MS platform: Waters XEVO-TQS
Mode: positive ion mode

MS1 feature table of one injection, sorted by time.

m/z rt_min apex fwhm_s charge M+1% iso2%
260.774 3.06 1.1e7 26 - - -
422.092 3.06 1.1e7 44 - - -
260.711 3.06 9.9e6 12 - - -
430.284 3.09 2.8e7 48 2 44 -
499.972 3.09 1.6e7 46 - - -
499.909 3.09 1.5e7 42 - - -
132.018 3.09 1.3e7 94 - - -
461.663 3.09 1.3e7 130 - - -
131.640 3.09 1.2e7 86 - - -
261.026 3.09 1.2e7 28 - - -
430.662 3.13 1.9e7 44 - - -
366.327 3.13 1.5e7 52 - - -
485.606 3.13 1.4e7 44 - - -
366.138 3.13 1.4e7 48 - - -
366.264 3.13 1.4e7 48 - - -
366.075 3.13 1.3e7 48 - - -
366.012 3.13 1.2e7 34 - - -
430.221 3.16 2.9e7 48 2 57 -
430.410 3.16 2.8e7 48 - - -
430.473 3.16 2.7e7 44 - - -
430.599 3.16 2.5e7 44 - - -
429.969 3.16 2.4e7 50 - - -
429.780 3.16 1.9e7 48 - - -
472.500 3.16 1.7e7 46 - - -
500.098 3.16 1.7e7 44 - - -
283.020 3.16 1.6e7 8 - - -
500.035 3.16 1.6e7 44 - - -
132.144 3.16 1.2e7 94 - - -
365.885 3.16 1.2e7 38 - - -
430.347 3.19 2.8e7 48 2 37 -
429.906 3.19 2.4e7 50 - - -
429.843 3.19 2.1e7 50 - - -
472.311 3.19 2.0e7 40 - - -
472.248 3.19 1.8e7 40 - - -
472.437 3.19 1.8e7 40 - - -
472.185 3.19 1.7e7 46 2 73 -
472.122 3.19 1.7e7 42 2 86 -
471.933 3.19 1.4e7 42 - - -
132.270 3.19 1.2e7 90 - - -
471.744 3.19 1.1e7 12 - - -
430.158 3.23 2.8e7 48 - - -
430.032 3.23 2.6e7 48 1 39 -
430.095 3.23 2.5e7 48 - - -
430.536 3.23 2.5e7 46 2 41 -
472.374 3.23 1.9e7 38 - - -
403.441 3.23 1.7e7 38 - - -
472.059 3.23 1.7e7 44 2 89 -
471.996 3.23 1.6e7 42 - - -
471.870 3.23 1.4e7 32 - - -
471.807 3.23 1.3e7 22 - - -
403.630 3.23 1.2e7 16 - - -
261.089 3.36 1.4e7 66 - - -
260.837 3.36 1.3e7 60 - - -
283.146 3.39 2.0e7 24 - - -
330.282 3.39 1.6e7 26 - - -
401.740 3.43 3.5e7 38 - - -
401.677 3.43 2.0e7 36 - - -
403.315 3.43 1.9e7 38 - - -
403.504 3.43 1.9e7 38 - - -
330.219 3.43 1.8e7 26 - - -
403.567 3.43 1.6e7 34 - - -
330.408 3.43 1.5e7 28 - - -
330.093 3.43 1.4e7 24 - - -
329.967 3.43 1.4e7 12 - - -
261.026 3.43 1.4e7 28 - - -
260.900 3.43 1.4e7 74 - - -
260.963 3.43 1.3e7 72 - - -
403.378 3.46 1.9e7 44 - - -
330.156 3.46 1.6e7 26 - - -
281.760 3.46 1.3e7 22 - - -
330.030 3.46 1.3e7 26 - - -
281.823 3.46 1.3e7 48 - - -
329.904 3.46 1.2e7 10 - - -
408.293 3.49 2.6e7 30 - - -
261.215 3.49 1.4e7 30 - - -
281.949 3.49 1.3e7 24 - - -
282.138 3.49 1.2e7 36 - - -
325.682 3.53 2.7e7 34 - - -
408.230 3.53 2.7e7 34 - - -
408.167 3.53 2.7e7 30 - - -
408.356 3.53 2.7e7 28 - - -
408.104 3.53 2.6e7 32 2 61 -
389.578 3.53 2.5e7 32 - - -
407.978 3.53 2.5e7 28 - - -
408.041 3.53 2.4e7 30 2 83 -
407.915 3.53 2.3e7 32 - - -
408.482 3.53 2.2e7 34 - - -
408.419 3.53 2.2e7 32 - - -
407.852 3.53 2.2e7 34 - - -
407.789 3.53 1.9e7 34 - - -
407.726 3.53 1.9e7 36 - - -
282.012 3.53 1.3e7 32 - - -
389.326 3.56 3.2e7 34 - - -
389.452 3.56 3.0e7 30 - - -
375.274 3.56 1.3e7 8 - - -
389.389 3.59 3.1e7 34 - - -
389.263 3.59 3.1e7 34 - - -
389.515 3.59 3.0e7 32 - - -
359.521 3.59 2.6e7 32 - - -
363.239 3.59 2.5e7 36 - - -
363.176 3.59 2.5e7 32 2 48 -
363.428 3.59 2.4e7 30 - - -
363.050 3.59 2.3e7 34 - - -
327.573 3.59 1.9e7 68 - - -
362.924 3.63 3.0e7 32 - - -
268.652 3.63 2.9e7 28 - - -
363.113 3.63 2.5e7 30 2 63 -
362.987 3.63 2.3e7 34 - - -
363.554 3.63 2.1e7 30 - - -
269.471 3.63 1.8e7 22 - - -
268.967 3.63 1.8e7 26 - - -
268.841 3.63 1.8e7 22 - - -
269.534 3.63 1.4e7 12 - - -
260.774 3.63 1.2e7 16 - - -
281.634 3.63 1.1e7 14 - - -
362.861 3.66 3.6e7 34 2 68 -
267.643 3.66 2.5e7 30 - - -
363.491 3.66 2.3e7 32 - - -
268.715 3.66 2.2e7 28 - - -
269.345 3.66 2.0e7 22 - - -
269.282 3.66 2.0e7 26 - - -
269.408 3.66 2.0e7 26 - - -
269.156 3.66 1.9e7 26 - - -
269.219 3.66 1.9e7 22 - - -
268.778 3.66 1.8e7 22 - - -
268.904 3.66 1.7e7 20 - - -
281.886 3.66 1.4e7 24 - - -
90.481 3.69 1.5e7 12 - - -
241.427 3.73 4.1e7 22 - - -
241.175 3.73 4.0e7 24 - - -
331.480 3.73 1.9e7 30 - - -
241.238 3.76 4.1e7 28 - - -
241.301 3.76 4.0e7 28 - - -
335.324 3.76 3.9e7 32 - - -
335.450 3.76 3.8e7 28 - - -
335.198 3.76 3.7e7 32 - - -
241.112 3.76 3.7e7 28 - - -
335.513 3.76 3.7e7 28 - - -
335.387 3.76 3.7e7 32 - - -
334.945 3.76 3.5e7 30 - - -
335.072 3.76 3.4e7 32 - - -
335.008 3.76 3.4e7 34 - - -
241.490 3.76 3.3e7 22 - - -
335.576 3.76 2.7e7 30 - - -
241.553 3.76 2.6e7 22 - - -
239.600 3.76 2.3e7 26 - - -
330.471 3.76 1.8e7 26 - - -
330.534 3.76 1.8e7 26 - - -
331.417 3.76 1.6e7 20 - - -
331.354 3.76 1.4e7 18 - - -
330.660 3.76 1.3e7 24 - - -
245.398 3.83 3.2e7 68 - - -
366.453 3.83 2.3e7 18 - - -
366.516 3.83 2.1e7 18 - - -
366.390 3.83 2.0e7 18 - - -
407.852 3.86 4.3e7 10 - - -
430.158 3.86 4.3e7 14 2 66 -
430.410 3.86 4.3e7 14 - - -
244.641 3.86 4.3e7 64 - - -
429.969 3.86 4.1e7 14 - - -
430.536 3.86 4.1e7 14 - - -
407.915 3.86 4.1e7 10 - - -
430.095 3.86 4.0e7 14 2 86 -
430.032 3.86 4.0e7 14 - - -
401.677 3.86 3.8e7 14 - - -
244.578 3.86 3.8e7 46 - - -
429.906 3.86 3.8e7 14 - - -
407.789 3.86 3.6e7 10 - - -
429.843 3.86 3.5e7 14 - - -
373.699 3.86 3.4e7 10 - - -
403.315 3.86 3.4e7 12 - - -
403.378 3.86 3.3e7 12 - - -
403.441 3.86 3.2e7 12 - - -
403.504 3.86 3.2e7 12 - - -
429.780 3.86 3.1e7 12 - - -
472.374 3.86 3.0e7 12 - - -
472.437 3.86 2.9e7 14 - - -
472.185 3.86 2.9e7 12 - - -
244.515 3.86 2.9e7 48 - - -
472.248 3.86 2.9e7 14 - - -
472.311 3.86 2.7e7 12 - - -
471.996 3.86 2.7e7 14 - - -
429.717 3.86 2.7e7 8 - - -
472.059 3.86 2.7e7 14 - - -
472.563 3.86 2.6e7 10 - - -
403.567 3.86 2.6e7 12 - - -
472.122 3.86 2.5e7 14 - - -
318.120 3.86 2.4e7 16 - - -
471.933 3.86 2.4e7 10 - - -
318.183 3.86 2.3e7 18 - - -
471.870 3.86 2.3e7 10 - - -
317.931 3.86 2.1e7 18 - - -
461.411 3.86 2.0e7 24 - - -
387.625 3.89 4.1e7 8 - - -
368.217 3.89 3.8e7 10 - - -
368.343 3.89 3.7e7 10 - - -
368.406 3.89 3.7e7 10 - - -
368.469 3.89 3.6e7 10 - - -
368.154 3.89 3.5e7 10 - - -
368.091 3.89 3.4e7 10 - - -
368.532 3.89 3.3e7 10 - - -
368.028 3.89 3.2e7 10 - - -
347.233 3.89 3.0e7 10 - - -
367.902 3.89 3.0e7 10 - - -
347.422 3.89 2.9e7 8 - - -
472.500 3.89 2.8e7 10 - - -
367.965 3.89 2.8e7 10 - - -
347.359 3.89 2.8e7 12 - - -
347.296 3.89 2.7e7 8 - - -
376.409 3.89 2.4e7 48 - - -
376.094 3.89 2.4e7 66 - - -
318.309 3.89 2.4e7 18 - - -
376.220 3.89 2.4e7 56 - - -
317.868 3.89 2.1e7 16 - - -
318.498 3.89 2.0e7 18 - - -
317.805 3.89 2.0e7 16 - - -
368.280 3.93 3.5e7 10 - - -
363.428 3.93 3.4e7 44 - - -
90.545 3.99 4.3e7 64 - - -
331.480 3.99 2.0e7 24 - - -
335.387 4.03 3.9e7 46 - - -
335.450 4.03 3.9e7 48 - - -
335.513 4.03 3.3e7 48 - - -
335.576 4.03 2.8e7 46 - - -
241.553 4.03 2.7e7 36 - - -
331.417 4.03 1.6e7 12 - - -
241.490 4.06 3.9e7 28 - - -
211.807 4.06 3.8e7 32 - - -
211.870 4.06 3.7e7 34 - - -
211.744 4.06 3.0e7 36 - - -
212.501 4.06 2.9e7 32 - - -
211.681 4.06 2.2e7 22 - - -
212.311 4.09 4.3e7 30 - - -
212.375 4.09 4.3e7 30 - - -
212.059 4.09 4.2e7 30 - - -
212.438 4.09 4.0e7 30 - - -
211.933 4.09 3.6e7 34 - - -
306.651 4.09 2.0e7 16 - - -
306.588 4.13 3.4e7 42 - - -
330.471 4.13 1.8e7 22 - - -
330.156 4.13 1.8e7 10 - - -
330.345 4.13 1.8e7 22 - - -
330.534 4.13 1.6e7 10 - - -
373.699 4.16 1.9e7 16 - - -
347.296 4.16 1.9e7 14 - - -
347.107 4.16 1.9e7 14 - - -
346.729 4.20 2.3e7 16 - - -
347.170 4.20 2.1e7 14 - - -
347.233 4.20 2.0e7 18 - - -
347.422 4.20 1.9e7 12 - - -
346.918 4.20 1.9e7 14 - - -
330.282 4.20 1.8e7 40 - - -
318.120 4.23 2.7e7 28 - - -
317.994 4.23 2.7e7 50 - - -
318.435 4.23 2.6e7 52 - - -
317.742 4.23 2.0e7 16 - - -
346.855 4.23 1.9e7 14 - - -
347.485 4.23 1.8e7 8 - - -
347.359 4.23 1.8e7 12 - - -
144.938 4.26 3.0e7 14 - - -
144.875 4.26 2.9e7 12 - - -
318.309 4.26 2.9e7 24 - - -
318.057 4.26 2.9e7 48 - - -
317.868 4.26 2.9e7 16 - - -
145.001 4.26 2.8e7 12 - - -
318.183 4.26 2.8e7 22 - - -
318.246 4.26 2.7e7 48 - - -
318.372 4.26 2.7e7 52 - - -
317.931 4.26 2.5e7 24 - - -
284.154 4.26 2.5e7 14 - - -
284.343 4.26 2.5e7 14 - - -
317.805 4.26 2.4e7 10 - - -
284.406 4.26 2.4e7 14 - - -
431.985 4.26 2.4e7 10 - - -
318.498 4.26 2.3e7 10 - - -
347.044 4.26 1.9e7 32 - - -
358.387 4.30 3.0e7 20 - - -
358.324 4.30 3.0e7 18 - - -
358.513 4.30 2.8e7 24 - - -
432.237 4.30 2.7e7 12 - - -
358.198 4.30 2.7e7 24 - - -
358.009 4.30 2.5e7 12 - - -
358.576 4.30 2.5e7 10 - - -
376.157 4.30 2.2e7 42 - - -
376.031 4.30 2.1e7 20 - - -
347.611 4.30 2.0e7 32 - - -
330.408 4.30 2.0e7 20 - - -
376.535 4.30 1.9e7 18 - - -
347.864 4.33 4.2e7 38 - - -
347.800 4.33 4.1e7 38 - - -
375.905 4.33 2.3e7 20 - - -
376.472 4.33 2.0e7 18 - - -
348.557 4.36 4.0e7 26 - - -
347.737 4.36 3.7e7 34 - - -
347.674 4.36 3.3e7 40 - - -
144.623 4.36 3.1e7 12 - - -
144.749 4.36 2.9e7 12 - - -
429.906 4.40 3.0e7 36 - - -
320.200 4.40 2.5e7 22 - - -
320.452 4.40 2.3e7 20 - - -
320.389 4.40 2.2e7 22 - - -
319.885 4.40 1.8e7 10 - - -
320.263 4.43 2.4e7 24 - - -
320.137 4.43 2.3e7 26 - - -
320.011 4.43 2.3e7 20 - - -
320.074 4.43 2.2e7 24 - - -
320.326 4.43 2.1e7 22 - - -
319.948 4.43 2.1e7 20 - - -
461.096 4.50 1.8e7 58 - - -
475.903 4.53 4.3e7 10 2 94 -
476.344 4.53 4.3e7 12 - - -
475.840 4.53 4.2e7 10 - - -
475.777 4.53 3.8e7 10 - - -
475.714 4.53 3.5e7 10 - - -
475.651 4.53 3.4e7 10 - - -
475.588 4.53 2.5e7 10 - - -
461.033 4.53 1.9e7 48 - - -
327.447 4.56 1.7e7 82 - - -
461.348 4.60 1.3e7 48 - - -
124.959 4.63 3.1e7 20 - - -
125.022 4.63 3.1e7 22 - - -
125.085 4.63 3.0e7 22 - - -
124.833 4.63 3.0e7 22 - - -
124.707 4.63 2.9e7 26 - - -
125.148 4.63 2.9e7 30 - - -
124.896 4.63 2.8e7 26 - - -
124.770 4.63 2.8e7 24 - - -
125.274 4.63 2.7e7 24 - - -
125.211 4.63 2.7e7 36 - - -
124.644 4.63 2.6e7 22 - - -
125.337 4.63 2.5e7 30 - - -
369.351 4.63 2.5e7 12 - - -
369.288 4.63 2.4e7 12 - - -
369.225 4.63 2.3e7 10 - - -
369.162 4.63 2.3e7 12 - - -
124.580 4.63 2.3e7 14 - - -
369.477 4.63 2.2e7 12 - - -
413.964 4.63 1.7e7 22 - - -
414.090 4.63 1.6e7 18 - - -
327.510 4.63 1.4e7 70 - - -
413.901 4.66 1.5e7 12 - - -
346.729 4.66 1.5e7 64 - - -
114.433 4.70 2.3e7 22 - - -
111.029 4.70 1.8e7 14 - - -
111.092 4.70 1.7e7 16 - - -
376.472 4.70 1.3e7 12 - - -
369.099 4.73 2.4e7 12 - - -
113.487 4.73 2.2e7 20 - - -
369.414 4.73 2.1e7 12 - - -
368.910 4.73 2.0e7 12 - - -
368.973 4.73 2.0e7 12 - - -
327.384 4.73 1.9e7 82 - - -
110.966 4.80 1.8e7 14 - - -
110.840 4.80 1.7e7 12 - - -
111.281 4.80 1.5e7 16 - - -
300.161 4.83 4.1e7 8 - - -
111.218 4.83 1.6e7 14 - - -
97.352 4.86 3.8e7 22 - - -
96.595 4.86 3.7e7 22 - - -
96.532 4.86 2.2e7 18 - - -
97.415 4.90 1.8e7 16 - - -
327.573 4.90 1.3e7 56 - - -
325.682 4.93 1.2e7 36 - - -
124.328 5.00 3.5e7 12 - - -
124.391 5.00 2.5e7 10 - - -
347.044 5.00 1.3e7 42 - - -
124.013 5.03 4.3e7 12 - - -
124.076 5.03 4.3e7 14 - - -
124.265 5.03 4.1e7 12 - - -
123.887 5.03 4.1e7 14 - - -
124.139 5.03 4.1e7 14 - - -
123.950 5.03 4.1e7 14 - - -
83.044 5.03 3.9e7 14 - - -
83.170 5.03 3.9e7 14 - - -
83.107 5.03 3.5e7 14 - - -
83.296 5.03 3.4e7 14 - - -
82.792 5.03 3.3e7 14 - - -
82.729 5.03 3.1e7 16 - - -
82.666 5.03 2.9e7 12 - - -
87.141 5.03 1.3e7 8 - - -
347.422 5.03 1.0e7 18 - - -
123.698 5.06 4.2e7 14 - - -
123.761 5.06 4.2e7 14 - - -
83.233 5.06 3.8e7 14 - - -
82.981 5.06 3.8e7 14 - - -
82.918 5.06 3.6e7 14 - - -
123.635 5.06 3.5e7 12 - - -
82.855 5.06 3.5e7 14 - - -
123.572 5.06 2.9e7 10 - - -
82.603 5.06 2.5e7 12 - - -
83.359 5.06 2.2e7 12 - - -
82.540 5.06 1.5e7 10 - - -
87.015 5.06 1.3e7 10 - - -
87.267 5.06 1.2e7 10 - - -
346.918 5.06 9.5e6 28 - - -
87.204 5.10 1.4e7 8 - - -
87.078 5.10 1.2e7 8 - - -
374.644 5.16 8.5e6 14 - - -
408.356 5.26 1.2e7 12 - - -
408.041 5.26 1.1e7 10 - - -
